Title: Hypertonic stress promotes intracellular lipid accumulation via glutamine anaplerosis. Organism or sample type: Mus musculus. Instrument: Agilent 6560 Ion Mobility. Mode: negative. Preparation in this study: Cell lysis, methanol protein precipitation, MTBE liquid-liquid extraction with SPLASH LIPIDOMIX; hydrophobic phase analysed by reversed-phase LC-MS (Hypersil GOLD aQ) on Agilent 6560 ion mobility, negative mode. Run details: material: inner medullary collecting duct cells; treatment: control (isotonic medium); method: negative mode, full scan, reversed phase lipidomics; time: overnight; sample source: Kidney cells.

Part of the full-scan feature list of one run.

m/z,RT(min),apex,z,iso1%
405.0135,12.70,8.6e3,-,-
591.0288,12.70,8.5e3,-,-
483.0152,12.70,8.4e3,-,-
1549.0989,12.70,8.4e3,1,82
561.0262,12.70,8.4e3,-,-
619.0287,12.70,8.3e3,-,-
383.0116,12.70,8.1e3,-,-
445.0146,12.70,8.1e3,-,-
411.0121,12.70,8.1e3,-,-
563.0236,12.70,7.9e3,-,-
479.0196,12.70,7.9e3,-,-
695.0353,12.70,7.8e3,-,-
439.0149,12.70,7.8e3,-,-
451.0153,12.70,7.8e3,-,-
671.0355,12.70,7.7e3,-,-
623.0305,12.70,7.7e3,-,-
577.0272,12.70,7.7e3,-,-
489.0201,12.70,7.7e3,-,-
612.5212,12.72,1.6e4,-,-
607.5664,12.72,1.3e4,-,-
1493.0745,12.72,1.0e4,-,-
597.0297,12.72,8.9e3,-,-
383.0080,12.72,8.9e3,-,-
280.9985,12.72,8.8e3,-,-
323.0087,12.72,8.8e3,-,-
611.0306,12.72,8.4e3,-,-
455.0133,12.72,8.4e3,-,-
779.0469,12.72,8.3e3,-,-
339.0067,12.72,8.3e3,-,-
395.0090,12.72,8.2e3,-,-
291.0059,12.72,8.1e3,-,-
765.0455,12.72,8.0e3,-,-
423.0106,12.72,8.0e3,-,-
683.0376,12.72,8.0e3,-,-
377.0094,12.72,8.0e3,-,-
651.0334,12.72,7.9e3,-,-
471.0180,12.72,7.9e3,-,-
605.0309,12.72,7.8e3,-,-
753.0439,12.72,7.8e3,-,-
719.0418,12.72,7.8e3,-,-
717.0406,12.72,7.7e3,-,-
1518.0803,12.73,1.8e4,1,88
732.5146,12.73,1.8e4,1,58
1544.1009,12.73,1.6e4,1,97
594.5120,12.73,1.3e4,-,-
647.5977,12.73,1.1e4,-,-
637.5726,12.73,1.1e4,-,-
735.6508,12.73,9.7e3,-,-
563.5392,12.73,9.5e3,-,-
474.2854,12.73,9.1e3,-,-
465.0157,12.73,9.0e3,-,-
747.0435,12.73,8.9e3,-,-
705.0390,12.73,8.6e3,-,-
565.0256,12.73,8.4e3,-,-
431.0104,12.73,8.1e3,-,-
467.0138,12.73,8.1e3,-,-
679.0367,12.73,7.9e3,-,-
889.0564,12.73,7.8e3,-,-
369.0057,12.73,7.8e3,-,-
770.5359,12.75,2.3e4,1,48
665.5529,12.75,1.8e4,1,58
758.5266,12.75,1.3e4,1,56
1612.1261,12.75,1.2e4,-,-
832.5889,12.75,9.1e3,-,-
1552.0856,12.75,8.5e3,-,-
589.5563,12.75,8.0e3,-,-
691.6247,12.75,8.0e3,-,-
269.0017,12.75,7.9e3,-,-
421.1883,12.75,7.8e3,-,-
665.6071,12.77,2.3e4,1,50
367.3582,12.77,1.6e4,-,-
1570.1264,12.77,1.5e4,-,-
1542.1075,12.77,1.3e4,-,-
679.6124,12.77,8.1e3,-,-
1629.1209,12.77,7.9e3,-,-
1454.0646,12.80,1.5e4,1,101
1526.1046,12.80,9.6e3,-,-
1589.1811,12.82,2.0e4,1,92
1488.0795,12.82,1.7e4,1,98
1539.1365,12.82,1.5e4,1,128
789.5616,12.82,1.4e4,-,-
1510.0565,12.82,1.3e4,1,95
1484.0385,12.83,1.6e4,1,86
1554.1990,12.83,1.4e4,-,-
1428.0972,12.83,1.3e4,1,48
746.5737,12.85,7.9e3,-,-
1527.1428,12.87,2.1e4,1,108
795.5897,12.87,2.0e4,-,-
1469.0830,12.87,1.9e4,-,-
1433.0722,12.87,1.6e4,1,70
1487.1294,12.87,1.2e4,-,-
833.5769,12.87,1.1e4,-,-
1618.1939,12.87,1.0e4,1,88
1500.0925,12.88,1.9e4,-,-
1438.0585,12.88,1.3e4,1,89
1608.1909,12.88,1.2e4,-,-
1459.0881,12.88,8.4e3,1,102
708.5455,12.90,2.3e4,-,-
1611.0862,12.90,2.3e4,1,93
1495.1105,12.90,1.6e4,-,-
